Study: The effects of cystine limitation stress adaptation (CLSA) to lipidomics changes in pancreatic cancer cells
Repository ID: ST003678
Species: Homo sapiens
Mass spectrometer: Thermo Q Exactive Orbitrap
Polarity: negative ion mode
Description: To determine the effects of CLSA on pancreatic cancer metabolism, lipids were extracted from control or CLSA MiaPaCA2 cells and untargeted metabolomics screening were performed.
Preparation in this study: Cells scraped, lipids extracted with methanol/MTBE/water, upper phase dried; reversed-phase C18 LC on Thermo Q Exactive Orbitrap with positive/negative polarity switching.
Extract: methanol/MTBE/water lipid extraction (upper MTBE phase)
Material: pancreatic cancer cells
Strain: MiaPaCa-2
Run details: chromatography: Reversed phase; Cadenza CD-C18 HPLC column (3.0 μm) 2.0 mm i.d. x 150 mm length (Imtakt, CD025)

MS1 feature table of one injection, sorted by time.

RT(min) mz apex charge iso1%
18.35 671.4679 1.2e6 1 45
18.38 802.5652 9.4e7 1 48
18.38 855.5915 1.3e6 - -
18.40 871.5409 1.3e6 1 54
18.42 750.5349 8.1e7 1 43
18.45 645.4522 1.4e6 - -
18.47 776.5500 1.6e8 1 46
18.47 1068.6763 5.1e6 1 64
18.47 844.5407 1.0e6 - -
18.47 821.5230 8.9e5 - -
18.50 720.5015 7.1e6 1 55
18.50 788.5286 3.5e6 - -
18.50 834.5692 1.5e6 - -
18.50 734.5157 1.2e6 - -
18.50 173.0463 9.6e5 - -
18.50 843.5461 7.8e5 - -
18.50 772.5219 7.3e5 - -
18.57 687.5424 2.6e6 - -
18.57 815.5573 1.6e6 - -
18.59 747.5692 2.1e8 1 44
18.59 688.5447 1.9e6 - -
18.62 906.6216 2.6e7 1 49
18.62 911.5700 2.1e6 1 53
18.62 231.9320 2.1e6 - -
18.62 235.9264 1.3e6 - -
18.67 828.5805 6.2e7 1 48
18.67 453.3955 1.2e6 - -
18.71 722.5169 6.1e6 1 47
18.71 862.6032 4.6e6 1 53
18.71 773.5872 4.2e6 1 44
18.71 885.5558 2.7e6 1 62
18.71 187.0984 8.0e5 - -
18.74 802.5653 1.1e8 1 48
18.74 764.5290 4.6e7 1 49
18.74 790.5434 1.1e7 1 52
18.74 909.5556 2.6e6 1 72
18.74 870.5544 9.0e5 1 52
18.80 738.5115 4.5e7 1 47
18.80 859.5400 9.8e5 1 51
18.84 714.5119 5.5e7 1 44
18.84 836.5876 2.5e7 1 52
18.84 834.5334 2.0e7 1 52
18.84 706.3433 2.2e6 - -
18.84 878.5982 1.6e6 1 60
18.84 840.5834 7.8e5 1 29
18.87 662.4791 3.8e6 1 37
18.90 688.4966 3.8e7 1 42
18.90 772.5343 9.9e6 1 54
18.90 659.5160 2.3e6 - -
18.93 744.5668 3.1e7 1 45
18.93 764.5528 2.9e6 1 43
18.93 852.5824 1.8e6 1 50
18.93 273.0982 7.7e5 - -
18.99 746.5166 7.8e7 1 48
18.99 568.4964 5.7e6 1 36
18.99 710.5167 1.1e6 - -
18.99 736.5323 8.6e5 - -
19.03 854.5983 1.5e7 1 50
19.06 810.5704 7.5e6 1 47
19.06 866.5981 1.4e6 1 43
19.10 861.5563 3.1e7 1 48
19.10 740.5272 2.8e7 1 44
19.10 831.5893 8.4e5 - -
19.14 835.5384 4.0e7 1 51
19.14 248.9736 8.5e5 - -
19.17 885.5557 1.3e8 1 52
19.17 774.5494 1.1e7 1 42
19.17 231.9320 5.6e6 - -
19.17 911.5707 5.3e6 1 58
19.17 713.2933 2.0e6 1 25
19.17 953.5443 1.3e6 - -
19.17 840.5775 8.6e5 - -
19.22 816.5809 2.4e7 1 50
19.22 734.5381 3.9e6 1 47
19.22 760.5552 2.9e6 1 54
19.22 773.5391 2.1e6 - -
19.27 749.5872 1.5e7 1 47
19.27 786.5345 9.7e6 1 47
19.27 809.5234 4.7e6 1 74
19.27 864.6186 3.5e6 1 56
19.27 908.6372 1.1e6 - -
19.29 790.5658 4.8e7 1 48
19.32 748.5335 8.0e7 1 45
19.32 764.5520 2.4e7 1 45
19.35 747.5217 3.6e7 - -
19.35 904.6133 1.2e6 1 52
19.38 812.5859 5.5e7 1 49
19.38 837.5517 7.5e6 1 31
19.38 788.5860 4.0e6 1 48
19.41 760.5190 2.1e7 1 45
19.41 838.6033 1.8e7 1 52
19.44 880.6129 6.4e6 1 53
19.44 842.5999 2.7e6 1 55
19.44 734.5015 2.4e6 1 49
19.47 736.5536 3.6e7 1 45
19.47 766.5445 9.6e6 1 47
19.47 774.5496 5.8e6 1 55
19.47 786.5707 2.5e6 1 46
19.47 778.5435 1.6e6 1 47
19.51 762.5706 4.5e7 1 44
19.51 854.5983 1.3e7 1 52
19.51 721.5066 3.3e6 - -
19.51 761.5869 3.2e6 - -
19.51 145.0516 1.6e6 - -
19.54 878.5980 6.6e6 1 53
19.59 722.5169 1.2e8 1 47
19.59 582.5118 1.5e6 1 33
19.59 411.3851 1.1e6 - -
19.59 790.5088 9.5e5 - -
19.61 861.5564 7.0e6 1 50
19.61 814.6013 4.6e6 1 50
19.61 828.5805 2.0e6 - -
19.61 698.5174 2.0e6 1 44
19.61 906.6279 1.3e6 1 46
19.61 746.5822 1.2e6 1 58
19.61 235.9266 7.5e5 - -
19.65 728.5274 1.1e7 1 46
19.65 752.5287 4.1e6 1 53
19.65 231.9321 1.4e6 - -
19.65 159.0672 9.7e5 - -
19.71 776.5656 1.2e7 1 54
19.75 702.5122 9.8e6 1 41
19.75 672.4998 6.8e6 1 39
19.80 788.5863 3.3e7 1 47
19.80 786.5343 7.6e6 1 47
19.80 676.4970 9.2e5 - -
19.83 778.5676 4.2e6 1 51
19.83 700.5327 1.9e6 1 47
19.83 864.6189 1.1e6 - -
19.83 792.5219 7.4e5 1 51
19.87 724.5325 9.3e7 1 45
19.87 792.5579 7.6e6 1 48
19.90 582.5117 1.2e8 1 39
19.90 750.5500 8.3e7 1 48
19.90 536.5033 1.2e6 - -
19.90 760.5348 1.1e6 - -
19.90 599.5017 9.9e5 - -
19.90 818.5360 9.0e5 - -
19.90 1262.0452 8.0e5 1 82
19.90 650.5005 7.7e5 - -
19.94 842.5986 8.8e5 - -
19.94 875.5717 8.3e5 - -
19.98 830.5960 1.6e8 1 51
19.98 145.0517 1.4e6 - -
19.98 840.6173 1.4e6 1 39
19.98 770.5718 8.7e5 - -
20.00 887.5717 7.1e6 1 60
20.00 766.5447 3.9e6 1 58
20.03 790.5446 2.5e7 1 52
20.05 854.5982 7.6e6 1 55
20.08 880.6138 2.9e6 1 46
20.08 674.5177 2.6e6 1 39
20.08 698.5172 1.8e6 1 37
20.12 814.6008 3.9e6 1 47
20.12 673.4862 1.9e6 1 50
20.12 803.8458 1.3e6 - -
20.12 736.5316 1.1e6 1 51
20.12 805.3001 8.9e5 1 69
20.14 804.5810 3.9e8 1 48
20.14 812.5486 2.6e6 1 62
20.14 728.5275 7.8e5 - -
20.18 872.5697 1.7e6 1 48
20.18 748.5325 1.7e6 1 43
20.18 762.5474 1.5e6 - -
20.18 849.5572 1.1e6 1 52
20.23 856.6135 6.2e6 1 54
20.25 778.5659 1.9e8 1 48
20.25 774.5347 2.9e6 1 45
20.25 1096.7053 1.2e6 - -
20.25 838.6039 7.2e5 - -
20.29 700.5329 5.4e6 1 50
20.29 846.5546 1.6e6 1 48
20.29 647.4687 1.4e6 1 34
20.35 581.5277 1.7e7 1 36
20.35 913.5866 9.3e6 1 60
20.35 776.5883 5.8e6 1 48
20.35 724.5326 5.3e6 1 48
20.35 738.5475 2.5e6 1 43
20.35 764.5654 1.8e6 1 55
20.38 750.5744 7.7e6 1 47
20.38 736.5324 2.9e6 1 44
20.38 866.6343 2.3e6 1 52
20.38 746.5361 9.6e5 1 66
20.44 934.6524 4.1e6 1 52
20.44 734.3747 2.8e6 - -
20.44 810.5321 1.1e6 1 53
20.49 742.5428 1.4e8 1 45
20.49 775.6025 2.3e7 1 43
20.49 887.5714 6.1e6 1 56
20.52 766.5447 1.2e8 1 50
20.52 792.5592 3.0e7 1 46
20.52 584.5274 1.2e7 1 43
20.52 838.5672 9.7e6 1 50
20.52 864.6187 1.8e6 1 67
20.52 834.5304 9.9e5 1 54
20.52 742.6120 9.2e5 - -
20.52 742.4734 7.5e5 - -
20.55 840.6190 8.6e6 1 51
20.59 686.5177 1.1e6 1 52
20.62 716.5276 2.2e8 1 43
